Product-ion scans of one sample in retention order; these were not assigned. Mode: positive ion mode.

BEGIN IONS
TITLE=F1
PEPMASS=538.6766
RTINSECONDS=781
97.120 16
135.087 18
216.086 16
223.165 13
226.996 13
227.155 14
233.158 14
252.307 13
256.314 27
284.350 56
285.231 13
329.276 16
335.255 16
337.197 13
369.296 14
433.024 15
441.314 14
471.429 23
495.364 17
505.415 14
511.487 14
518.457 15
520.675 27
521.671 20
536.395 13
536.446 24
536.713 100
536.786 23
END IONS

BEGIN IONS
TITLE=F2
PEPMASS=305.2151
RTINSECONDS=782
120.112 58
147.131 68
167.106 65
176.180 48
189.090 52
193.126 75
194.123 78
210.158 65
217.175 100
267.165 85
286.159 47
287.268 45
303.194 60
303.219 55
END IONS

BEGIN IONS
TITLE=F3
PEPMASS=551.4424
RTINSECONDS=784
95.109 52
137.081 87
151.173 51
158.995 57
179.100 59
199.063 52
227.003 60
249.227 46
261.173 72
264.173 56
270.326 56
295.237 51
338.222 47
369.148 47
377.308 50
391.371 65
437.416 52
449.838 47
465.319 51
481.350 49
482.351 56
492.400 47
519.933 72
533.662 48
548.450 71
549.415 64
549.432 100
549.933 54
END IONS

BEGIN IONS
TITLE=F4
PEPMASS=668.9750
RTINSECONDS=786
64.032 32
106.972 29
113.079 29
122.124 35
158.994 45
163.140 35
164.163 34
217.212 38
226.994 100
228.004 38
234.167 40
237.159 28
259.015 28
267.226 35
335.214 29
362.994 44
364.000 28
395.204 37
399.080 29
403.278 34
430.997 75
499.996 33
530.627 32
532.978 30
545.091 37
566.991 48
665.587 29
666.583 36
END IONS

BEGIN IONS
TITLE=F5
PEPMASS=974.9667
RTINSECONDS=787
151.171 14
226.990 68
227.015 12
227.992 13
242.975 13
244.205 13
298.810 12
321.254 13
340.871 17
352.952 12
362.986 35
369.078 12
430.990 100
470.189 18
473.565 14
498.992 35
503.126 15
522.690 24
523.712 14
538.696 12
566.990 53
601.291 13
629.204 14
634.990 39
702.985 17
769.884 13
770.977 12
906.990 12
END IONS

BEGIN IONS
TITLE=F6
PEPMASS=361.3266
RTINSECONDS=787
90.989 13
105.088 18
155.055 20
158.991 100
164.948 13
179.135 14
188.941 16
189.015 15
191.095 36
199.068 20
207.058 17
220.132 18
226.989 34
260.147 27
262.225 15
292.220 18
300.212 16
303.199 19
303.241 14
304.195 22
305.192 15
313.253 16
314.236 18
318.325 27
348.230 17
359.271 18
359.312 16
361.327 27
END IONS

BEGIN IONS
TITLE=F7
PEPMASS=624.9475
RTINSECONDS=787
122.115 23
135.024 17
159.998 19
185.111 14
188.173 17
216.961 38
226.989 100
228.001 14
253.217 20
271.033 16
284.970 14
341.080 17
352.960 45
353.106 15
354.965 25
362.989 26
385.407 17
420.971 18
422.958 37
434.973 15
437.672 20
477.068 16
510.367 14
557.273 14
559.535 15
592.911 14
622.534 37
623.427 29
END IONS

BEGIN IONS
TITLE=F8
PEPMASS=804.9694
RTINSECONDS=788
226.986 100
227.986 39
294.179 24
294.979 24
337.241 23
362.984 61
363.982 21
378.958 25
417.410 22
430.313 22
430.977 70
453.339 27
463.075 22
481.034 22
498.975 59
522.674 26
566.977 42
577.226 21
582.964 26
603.114 24
605.496 22
623.083 25
628.466 24
634.257 27
700.018 24
702.972 45
757.879 23
800.523 22
END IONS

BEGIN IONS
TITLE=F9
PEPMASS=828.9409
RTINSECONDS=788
173.153 21
226.983 100
235.198 22
242.972 21
276.986 24
287.138 20
289.291 20
295.170 21
299.123 22
319.270 48
333.309 22
351.133 23
352.954 49
362.983 52
363.985 20
417.040 21
420.947 66
430.979 40
486.383 20
488.946 41
498.963 28
503.182 26
515.394 20
517.316 19
522.682 34
556.939 31
686.528 20
759.683 35
END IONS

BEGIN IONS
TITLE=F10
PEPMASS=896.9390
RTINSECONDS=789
216.958 33
222.143 18
226.984 100
242.963 18
293.183 21
304.246 22
352.947 34
362.981 48
364.981 19
389.359 18
391.265 36
391.340 20
393.244 18
393.306 21
420.952 37
422.946 30
430.976 29
483.390 17
488.941 31
489.030 21
490.950 23
498.998 21
551.836 18
556.943 26
556.984 21
557.175 17
625.943 26
763.946 20
END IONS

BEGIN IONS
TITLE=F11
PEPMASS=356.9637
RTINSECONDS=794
109.117 24
167.164 19
169.944 24
184.143 27
197.059 25
202.999 23
203.910 23
220.969 100
222.970 21
224.077 25
224.900 25
225.085 29
259.066 23
264.928 25
282.906 21
288.963 45
290.258 20
291.803 23
292.307 32
296.333 20
299.128 24
300.807 19
310.825 26
313.268 25
313.931 20
338.209 20
338.297 20
355.295 24
END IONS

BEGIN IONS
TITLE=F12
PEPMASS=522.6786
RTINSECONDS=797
52.965 2
117.107 2
124.059 3
137.076 2
207.137 3
214.157 3
229.137 3
263.175 3
267.204 2
305.006 3
326.953 2
340.923 3
344.923 3
346.963 3
350.939 3
362.931 2
373.882 2
380.954 3
386.894 5
412.939 3
421.869 3
461.290 2
491.810 3
508.009 2
519.899 3
520.338 3
520.902 3
522.678 100
END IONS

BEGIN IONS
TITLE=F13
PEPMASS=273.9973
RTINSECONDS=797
97.081 28
109.078 36
112.921 27
123.096 29
127.906 30
135.883 28
140.130 27
140.937 100
141.933 33
158.950 80
169.048 46
169.991 31
170.952 37
174.928 31
176.964 27
180.950 35
186.155 32
186.954 32
188.050 31
190.979 28
203.953 32
204.967 27
211.159 31
214.938 30
215.084 34
249.216 33
250.975 27
267.165 37
END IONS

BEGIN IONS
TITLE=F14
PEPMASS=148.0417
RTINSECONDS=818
94.049 22
104.917 15
123.987 20
133.101 30
135.126 100
136.864 20
END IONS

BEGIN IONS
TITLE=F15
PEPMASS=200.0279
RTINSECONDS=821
101.966 48
107.015 49
114.976 42
120.976 69
122.965 44
122.989 34
123.966 42
128.972 80
134.964 42
137.975 49
138.977 81
140.982 51
141.957 42
144.094 37
150.984 55
156.997 47
158.925 36
159.970 51
168.952 42
168.999 59
175.001 100
177.015 57
192.909 41
193.023 41
END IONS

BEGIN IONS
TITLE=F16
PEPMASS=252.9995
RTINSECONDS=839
60.943 44
91.066 30
113.979 39
134.961 36
149.000 38
168.953 32
183.940 63
185.000 51
186.954 29
193.936 42
196.950 50
198.963 81
199.964 49
202.095 16
202.956 28
210.921 37
212.999 31
213.950 47
216.974 57
217.963 31
228.924 35
230.970 39
234.983 100
235.026 46
235.973 44
236.906 37
237.103 32
250.893 56
END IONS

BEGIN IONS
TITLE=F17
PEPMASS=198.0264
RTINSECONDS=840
86.959 22
87.950 21
96.955 26
106.968 24
107.006 23
115.042 21
116.948 18
116.994 68
117.999 29
118.963 21
120.977 26
122.966 28
123.973 30
126.967 29
135.965 55
136.941 11
136.981 29
138.977 46
140.978 48
152.992 25
156.987 100
158.998 17
163.980 31
167.002 21
174.999 74
177.013 20
180.210 7
END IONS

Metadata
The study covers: Acropora, Porites
Mass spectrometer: maXis
Method: maXis qTOF positive mode
Setting: Malden island
Extract: 70% methanol
Material: coral or algae tissue disc
Transect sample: A
Data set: Southern Line Islands Coral Interactions metabolome
